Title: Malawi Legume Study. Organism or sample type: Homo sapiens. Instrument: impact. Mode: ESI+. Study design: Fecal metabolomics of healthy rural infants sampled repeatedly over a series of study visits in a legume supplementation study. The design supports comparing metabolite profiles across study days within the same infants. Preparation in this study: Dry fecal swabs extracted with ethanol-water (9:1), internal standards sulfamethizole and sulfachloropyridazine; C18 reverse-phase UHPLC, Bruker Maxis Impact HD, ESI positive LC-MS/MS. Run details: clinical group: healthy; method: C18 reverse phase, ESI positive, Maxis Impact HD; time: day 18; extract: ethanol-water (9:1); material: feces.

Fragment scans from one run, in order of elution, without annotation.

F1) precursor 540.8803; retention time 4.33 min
Product m/z,height
89.059,10000
133.084,7905
177.110,7661
124.079,5415
102.068,4277
146.091,3491
80.052,2515
166.088,2430
221.134,2213
155.097,2184
199.125,1719
87.043,1707
188.103,1429
144.075,1381
134.086,1273
168.107,1249
232.127,1080
210.115,784
164.102,754
243.152,712
331.180,682
131.067,676
90.062,670
265.160,663
201.109,657
254.137,579
137.062,537
175.089,537
219.116,513
227.102,495
239.145,458
271.121,458
283.171,458
437.227,416
212.129,392
142.090,386

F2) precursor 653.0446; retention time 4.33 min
Product m/z,height
133.084,10000
177.109,8774
89.058,7310
188.104,6172
166.089,5229
144.075,4822
221.135,3545
124.078,3521
232.126,3164
87.043,3074
337.095,3049
146.090,2820
650.521,2678
210.114,2639
254.135,2373
650.034,2207
649.853,2079
276.150,1964
175.090,1938
190.118,1569
178.111,1543
117.088,1416
168.104,1365
353.191,1365
358.697,1353
90.061,1327
219.113,1276
80.054,1224
338.106,1212
279.821,1174
277.097,1110
131.068,1084
406.018,1084
551.302,1084
155.097,1071
236.119,1071

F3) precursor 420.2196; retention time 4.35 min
Product m/z,height
295.138,10000
130.063,2876
296.141,2256
291.165,2094
166.084,812
303.165,797
235.118,732
222.107,421
292.168,411
297.133,351
180.098,307
304.164,302
221.088,287
236.130,213

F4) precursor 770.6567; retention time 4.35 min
Product m/z,height
89.057,10000
133.082,9312
177.109,8369
124.078,3992
155.098,3533
146.089,2637
117.089,2339
144.077,2247
265.158,1949
102.066,1790
87.041,1766
766.814,1514
234.143,1467
175.094,1376
161.117,1331
327.202,1331
243.120,1261
309.189,1261
80.052,1055
768.882,1055
134.084,1032
243.147,1032
283.162,1032
328.202,1032
381.044,1009
166.088,917
190.123,917
270.838,917
223.103,895
301.842,872
456.075,872
341.196,848
392.800,848
686.191,848
760.072,848
125.830,826

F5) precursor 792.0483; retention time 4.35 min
Product m/z,height
133.083,10000
89.058,5635
221.139,4326
177.107,3948
102.066,1786
279.814,1666
117.087,1647
243.148,1627
265.159,1449
210.112,1310
789.868,1290
124.081,1230
199.121,1210
212.136,1210
792.050,1091
356.961,1071
392.234,1052
572.000,1031
190.119,1012
144.071,992
727.388,992
790.032,992
486.243,912
309.183,853
311.914,853
87.041,833
300.850,833
161.115,814
632.816,814
786.262,814
525.283,793
287.184,774
472.105,754
488.105,754
748.405,754
239.137,734

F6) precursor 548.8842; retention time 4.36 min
Product m/z,height
89.058,10000
133.083,7261
177.109,3425
124.078,2607
102.065,2537
87.042,2211
146.091,1488
80.052,1243
155.099,1156
221.134,1084
265.161,1033
166.087,860
472.749,693
175.103,621
131.062,614
210.110,607
309.186,564
117.089,556
164.104,556
199.119,549
134.088,520
188.099,499
193.110,477
525.292,477
381.156,405
219.109,397
144.073,390
251.076,383
147.094,376
243.140,376
90.059,361
283.176,340
381.190,332
219.131,325
232.129,318
415.246,318

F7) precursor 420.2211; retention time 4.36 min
Product m/z,height
295.139,10000
291.164,2590
166.083,2542
296.141,2115
130.063,1818
303.168,1304
235.116,603
180.101,582
304.167,569
292.169,561
280.111,484
293.176,310
420.222,306
167.079,302
277.122,280
297.141,268
149.129,259
124.073,255
221.102,255
249.132,229
222.115,225
138.089,212

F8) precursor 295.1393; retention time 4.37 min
Product m/z,height
295.138,10000
159.009,1276
272.898,1074
154.941,1040
266.070,1040
273.824,1040
161.110,1006
173.002,1006
194.016,1006
199.122,1006
216.121,1006
165.119,973
287.159,973
86.058,939
219.087,939
221.119,939
226.174,939
99.076,906
133.014,872
263.122,872
187.142,839
213.229,839
232.996,806
237.120,806
262.141,806
211.120,772
277.124,772
191.101,739
227.040,739
253.155,739
166.046,705
194.988,705
217.963,705
234.096,705
259.162,705
267.062,705

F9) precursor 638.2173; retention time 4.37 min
Product m/z,height
133.084,10000
89.058,9062
177.109,7271
124.078,5283
146.092,3708
102.066,3650
199.121,3494
168.104,3281
243.148,2842
221.133,2827
117.089,2188
188.100,2159
80.053,1832
166.086,1761
309.186,1434
254.135,1293
155.093,1207
232.128,1207
219.122,1193
635.207,1193
265.162,1179
87.042,1122
178.116,1122
190.115,1108
175.090,1051
235.814,1037
210.113,1023
263.140,1008
320.175,1008
569.310,966
180.102,923
353.204,867
113.057,824
212.128,753
131.068,724
222.108,724

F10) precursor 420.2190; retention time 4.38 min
Product m/z,height
295.138,10000
130.063,3608
166.082,2834
291.165,1932
296.141,1472
303.163,1311
180.097,945
417.355,851
235.124,740
249.131,553
418.344,485
218.084,392
124.074,383
280.120,383
372.945,374
292.167,366
260.052,357
236.126,341
289.110,315
303.123,315
380.084,315
272.976,298
273.154,298
297.142,298
121.101,281
136.071,281
180.047,272
348.933,272
161.123,255
390.741,255
396.169,255
131.059,247
233.165,247
274.220,247
287.165,247
294.725,247

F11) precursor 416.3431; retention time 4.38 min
Product m/z,height
416.344,10000
414.327,3130
295.141,1573
161.127,919
255.212,638
253.190,630
273.210,630
166.085,623
130.063,570
291.160,517
397.312,464
162.132,425
274.223,380
133.097,372
280.117,372
120.077,357
396.310,334
147.112,327
129.124,304
149.061,304
408.994,289
215.177,281
109.097,266
131.065,266
313.120,266
369.289,266
164.145,258
399.333,258
401.298,258
306.181,251
325.253,251
331.204,251
398.345,251
136.067,243
236.126,243
309.242,243

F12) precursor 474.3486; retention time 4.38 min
Product m/z,height
474.349,10000
414.328,4956
161.131,3799
273.220,2493
256.213,2314
415.332,1692
385.296,1454
459.267,1425
213.157,1306
375.279,1246
457.333,1157
255.209,1127
85.026,1068
324.144,1068
346.058,1039
417.116,1039
111.071,950
149.095,950
232.119,950
288.894,950
405.916,950
182.089,920
195.147,920
313.211,920
159.114,861
166.078,831
290.142,831
305.141,831
419.205,831
301.151,801
396.304,801
162.131,771
174.073,712
213.970,712
240.175,712
251.079,712

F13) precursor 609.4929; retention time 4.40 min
Product m/z,height
89.058,10000
124.080,7949
133.083,7056
177.108,4270
155.096,2976
188.102,2935
221.136,2812
146.090,2690
166.087,2539
232.127,2294
199.123,2212
102.065,2191
80.054,1865
168.105,1448
87.041,1437
117.088,1254
190.116,1223
210.111,1213
243.144,1132
131.067,1101
265.141,876
254.145,826
293.911,805
134.088,795
278.169,775
279.832,612
144.073,591
164.099,561
298.172,551
193.105,520
199.091,520
307.142,520
570.307,510
132.079,500
143.062,500
303.122,489

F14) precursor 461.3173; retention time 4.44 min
Product m/z,height
461.318,10000
458.809,478
458.312,327
459.319,296
373.250,252
230.144,220
339.265,214
157.097,208
252.999,208
354.169,208
130.087,201
243.053,195
405.325,195
451.832,195
131.056,189
177.128,189
302.203,189
449.309,189
176.092,182
427.297,182
217.092,176
239.138,176
364.238,176
431.792,176
443.120,176
212.066,170
278.129,170
392.109,170
381.699,164
391.977,164
449.773,164
99.039,157
183.110,157
402.125,157
145.087,151
187.011,151

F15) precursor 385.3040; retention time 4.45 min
Product m/z,height
385.305,10000
349.282,1378
215.178,1270
323.272,1192
121.100,1053
173.124,1037
367.295,975
285.994,789
255.201,743
131.087,728
229.190,728
161.133,712
199.146,712
203.177,666
93.069,650
166.084,650
151.111,619
251.172,619
291.239,619
368.296,619
86.949,588
220.965,588
213.162,557
281.124,557
281.225,557
383.325,526
357.117,511
160.119,495
201.156,495
243.209,495
91.053,480
135.115,464
327.681,464
383.196,464
107.087,449
185.143,449

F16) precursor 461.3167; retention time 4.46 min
Product m/z,height
461.318,10000
458.812,919
409.268,744
166.089,465
459.235,465
302.100,442
389.199,442
219.865,430
270.103,395
267.922,384
410.224,384
248.149,372
309.106,372
222.921,360
157.108,349
245.009,337
299.143,337
281.228,326
458.314,326
148.070,314
441.258,314
355.924,302
362.174,302
180.096,291
429.237,291
161.129,279
170.054,279
218.996,279
312.993,279
405.890,279
450.229,279
157.014,267
279.087,267
322.886,267
367.696,267
385.301,267

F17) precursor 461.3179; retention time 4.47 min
Product m/z,height
461.318,10000
432.959,1054
458.815,892
458.355,865
225.083,838
262.046,838
220.932,784
315.161,784
445.358,757
147.102,730
258.103,730
409.263,730
408.452,703
427.058,703
120.039,676
180.101,676
370.169,676
382.130,676
441.737,676
135.116,649
154.087,649
162.101,649
162.129,649
168.065,649
223.162,649
212.112,622
391.210,622
424.341,622
459.335,622
281.193,594
173.074,568
187.068,568
227.112,568
277.181,568
366.420,568
431.012,568

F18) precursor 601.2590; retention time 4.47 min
Product m/z,height
299.133,10000
89.056,1860
303.134,1537
598.463,1348
211.136,1213
221.141,1159
133.084,1105
271.141,1105
291.748,1105
466.167,1078
124.083,1051
155.102,997
225.104,997
301.145,970
304.134,970
448.168,970
385.296,944
489.351,944
601.261,944
284.174,916
323.188,889
210.113,862
484.235,862
562.170,862
316.055,836
416.340,836
584.825,836
166.092,809
197.110,809
301.113,809
305.177,809
106.964,782
184.113,782
251.083,782
369.212,782
449.200,782

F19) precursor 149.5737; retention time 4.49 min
Product m/z,height
105.034,10000
122.014,7905
132.041,5647
132.004,3710

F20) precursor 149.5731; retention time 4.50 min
Product m/z,height
105.035,10000
143.988,5763
115.999,5597
109.004,4239
138.062,3899
145.014,3899
99.004,3222
128.986,3222
128.016,2713

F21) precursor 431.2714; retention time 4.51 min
Product m/z,height
431.270,10000
429.287,728
321.259,714
333.219,684
255.211,669
397.306,580
304.121,535
213.164,505
133.099,490
201.129,490
218.066,490
191.100,475
339.945,475
390.151,475
413.286,475
429.247,461
407.209,446
381.051,431
171.069,401
379.662,386
388.883,386
411.419,386
217.165,371
224.116,371
281.126,371
391.079,371
191.172,357
285.129,357
346.027,357
364.924,357
379.262,357
396.936,357
409.038,357
193.098,342
346.866,342
354.129,342

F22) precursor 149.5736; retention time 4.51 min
Product m/z,height
105.032,10000
109.075,8039
88.073,7451
105.068,6859
123.040,5490
147.034,4313
138.027,3920

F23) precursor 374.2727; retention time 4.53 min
Product m/z,height
355.259,10000
356.262,3064
239.177,828
374.272,815
254.199,677
213.162,630
337.248,630
245.152,611
159.115,600
145.099,454
199.147,448
227.176,437
357.265,385
185.130,373
273.178,368
171.115,360
147.114,332
247.166,329
255.206,311
227.140,305
319.240,302
173.130,274
197.129,248
211.146,244
119.085,234
133.100,218

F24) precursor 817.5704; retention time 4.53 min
Product m/z,height
355.259,10000
373.270,5615
356.261,2307
374.273,2059
817.574,1949
799.564,841
337.247,704
391.281,621
357.267,534
800.567,408
375.279,375
159.114,337
247.165,298
781.556,288
245.150,267
199.144,257
273.181,253
211.145,241
213.160,239
261.182,236

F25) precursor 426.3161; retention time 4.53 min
Product m/z,height
355.258,10000
373.271,3994
356.260,2336
426.317,1118
213.163,525
391.289,506
374.265,465
337.244,458
227.175,454
135.111,398
411.216,390
254.202,383
181.121,379
159.113,371
147.114,345
259.167,308
273.188,289
247.164,274
201.165,266
199.141,263
167.107,259
245.152,229
255.205,229
419.263,229
169.099,221
185.128,218
393.216,214
145.099,210
172.117,210
161.126,206

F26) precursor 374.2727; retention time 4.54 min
Product m/z,height
355.260,10000
356.263,3005
374.273,1132
239.177,958
245.151,933
337.248,735
159.114,656
199.148,612
213.162,558
145.100,537
227.177,502
254.201,472
185.131,434
273.181,385
171.116,362
357.267,349
147.116,348
157.100,331
247.165,295
161.129,294
255.207,275
259.166,260
261.184,260
131.083,237
183.117,228
211.148,221

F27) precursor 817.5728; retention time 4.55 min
Product m/z,height
355.259,10000
373.271,5547
356.261,1997
374.275,1893
817.574,1672
213.160,791
357.264,641
391.276,637
799.559,533
800.566,438
337.251,407
227.141,398
375.276,366
392.292,348
431.274,303
171.120,262
781.555,262
228.177,235
365.087,230
185.130,226
254.190,212
354.416,212
229.152,208
369.102,208

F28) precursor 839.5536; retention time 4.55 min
Product m/z,height
431.272,10000
432.276,1738
839.553,1576
355.257,1159
356.268,872
449.281,785
818.577,773
373.265,498
837.245,392
819.577,386
374.272,361
411.206,330
431.195,280
433.277,249
426.317,237
456.241,231
432.218,224
667.189,218
430.272,212
550.265,212
569.710,212
441.691,206
643.167,206

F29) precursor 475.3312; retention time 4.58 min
Product m/z,height
475.332,10000
473.324,1652
414.330,1343
345.714,575
257.195,546
323.659,531
256.213,516
356.259,501
383.327,487
227.960,472
343.167,472
369.235,472
472.333,472
161.134,457
215.175,443
446.975,443
281.919,413
412.192,413
139.109,398
163.148,384
189.123,384
228.143,384
237.162,384
365.310,384
368.919,384
214.990,369
223.153,369
330.180,369
466.252,369
274.221,354
282.971,354
357.232,354
437.224,354
442.203,354
452.014,354
458.204,354

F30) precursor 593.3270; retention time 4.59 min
Product m/z,height
303.168,10000
180.100,8369
593.327,5464
343.163,3887
344.168,3049
304.172,2236
591.311,1835
468.245,1718
181.104,982
285.154,747
345.174,747
164.070,666
469.247,603
124.076,545
305.174,381
470.250,379
140.068,327
301.153,296
573.266,292
136.074,280
343.100,262
466.222,247
283.138,244

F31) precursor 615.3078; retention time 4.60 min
Product m/z,height
615.310,10000
313.149,5479
325.152,3484
202.083,2922
326.150,1057
180.105,1011
490.229,827
413.232,754
613.329,754
313.107,671
190.082,652
314.156,634
493.191,625
365.146,551
553.230,505
511.197,478
287.228,423
367.154,414
305.175,395
325.028,386
303.160,377
337.100,377
190.951,368
391.178,368
447.201,359
169.095,349
177.107,340
327.171,331
351.965,331
111.074,312
325.106,312
529.199,294
80.055,285
142.936,276
216.102,267
265.949,267

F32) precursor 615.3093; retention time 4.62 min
Product m/z,height
615.311,10000
313.151,8325
325.150,5508
202.082,4185
314.150,2004
303.165,1500
180.099,1255
511.190,1219
326.150,1207
177.110,1196
133.087,914
315.166,914
413.236,880
148.073,867
490.230,844
213.967,762
494.191,680
190.092,586
131.085,574
613.353,574
278.115,563
303.131,563
203.076,528
493.183,528
446.237,516
512.190,516
316.168,492
574.860,492
612.884,492
529.217,481
311.672,457
136.921,422
327.165,422
167.108,410
190.944,410
146.096,399

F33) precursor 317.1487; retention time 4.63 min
Product m/z,height
180.101,10000
149.059,8628
224.060,2429
240.052,1951
222.042,1802
124.072,1537
166.082,1058
303.169,959
121.088,777
206.050,777
253.169,728
196.065,694
126.086,677
257.999,595
178.049,579
242.072,579
150.025,562
105.021,545
164.038,545
245.147,545
246.910,545
258.060,529
83.087,496
138.093,496
139.112,496
181.091,496
182.045,479
275.086,463
194.048,446
223.045,446
157.076,430
171.115,430
249.145,430
274.072,430
253.130,413
304.169,413

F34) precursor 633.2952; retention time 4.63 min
Product m/z,height
633.293,10000
365.133,5947
367.152,5317
347.120,3425
180.098,3152
222.042,2766
349.143,1891
631.280,1781
240.058,1644
257.961,1644
455.211,1644
89.053,1534
258.056,1453
377.142,1343
206.048,1315
259.081,1315
452.182,1315
444.261,1288
276.283,1260
509.215,1260
299.141,1233
345.149,1205
590.308,1151
475.344,1123
508.200,1123
404.315,1069
506.215,1069
561.264,1069
329.109,1014
232.134,986
242.067,986
254.070,959
368.160,959
208.139,931
330.109,931
317.144,904

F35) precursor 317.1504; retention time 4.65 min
Product m/z,height
180.100,10000
149.059,6245
224.059,2375
303.169,1729
240.053,1617
242.069,1219
222.043,1194
105.031,958
206.044,958
226.041,759
258.067,734
176.036,634
168.043,597
135.060,522
150.057,522
196.062,497
181.099,473
299.153,460
243.070,423
200.057,410
238.138,398
297.216,398
315.159,385
134.093,373
223.051,373
297.161,373
111.119,361
182.111,361
227.165,361
124.077,348
138.085,348
225.040,348
258.037,348
250.911,336
304.178,336
267.171,323

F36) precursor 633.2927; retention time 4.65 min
Product m/z,height
633.290,10000
365.133,6914
631.277,4736
240.058,4485
349.141,3333
367.148,3052
254.067,2242
508.211,2118
347.121,2025
344.157,1931
258.064,1620
510.225,1558
331.125,1464
242.062,1339
180.101,1309
206.769,1277
571.245,1277
345.138,1246
329.117,1215
126.088,1184
351.115,1152
348.130,1121
383.330,1121
222.042,1090
270.802,1090
326.102,1090
454.203,1090
547.236,1090
620.410,1090
306.037,1059
232.134,1028
273.159,1028
383.146,1028
415.028,1028
80.054,997
124.079,997

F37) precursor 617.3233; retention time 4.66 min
Product m/z,height
615.311,10000
313.152,9468
202.082,8613
617.325,7549
325.148,4631
315.164,2441
314.154,2325
326.155,1666
331.951,1666
393.968,1656
188.071,1405
146.058,1346
540.002,1230
558.017,1221
247.932,1202
203.086,1105
281.160,1037
243.938,1017
289.944,1008
475.988,1008
413.976,969
287.951,930
477.988,911
290.926,901
147.065,833
313.106,833
180.100,823
245.935,814
490.232,737
492.231,737
573.274,737
615.174,717
413.240,707
511.205,688
190.081,659
244.918,649

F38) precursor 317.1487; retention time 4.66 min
Product m/z,height
180.101,10000
149.058,6577
181.105,1932
303.164,1780
240.053,1644
222.040,1220
138.094,1136
205.038,949
196.065,881
150.061,763
134.095,729
136.112,678
197.994,661
176.030,610
173.065,593
223.044,526
258.058,526
308.339,526
224.053,508
105.027,492
206.050,492
161.092,475
170.089,475
177.088,475
303.121,475
121.087,458
186.921,441
152.040,424
201.114,424
220.020,424
130.062,407
267.106,407
304.172,407
157.095,390
180.065,390
188.054,390

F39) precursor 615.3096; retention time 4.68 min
Product m/z,height
313.150,10000
615.312,6777
202.082,5093
325.148,3870
180.102,3142
315.167,2213
303.167,1831
314.156,1296
146.057,1163
203.085,949
190.084,836
89.063,822
490.223,709
327.162,702
529.204,608
202.056,588
281.160,568
316.180,541
367.147,535
365.136,521
413.237,515
431.234,508
511.200,461
172.937,428
613.270,421
148.072,394
188.067,388
470.271,354
279.150,307
345.142,294
189.063,287
120.068,274
395.218,274
492.244,267
262.822,261
508.214,254

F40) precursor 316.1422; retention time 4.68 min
Product m/z,height
180.101,10000
149.058,6836
303.171,3801
240.052,3313
242.063,3101
124.075,2463
150.064,2441
181.106,2292
258.059,1571
222.046,1508
121.086,1359
304.177,1359
138.091,1210
166.087,1189
316.145,1104
105.033,1061
196.057,1061
224.057,913
197.072,828
238.150,786
162.064,743
212.065,743
289.783,722
282.272,701
127.039,679
161.006,679
162.026,658
180.134,658
225.061,616
254.039,616
91.048,594
101.059,573
223.060,573
136.111,552
145.095,552
181.942,552
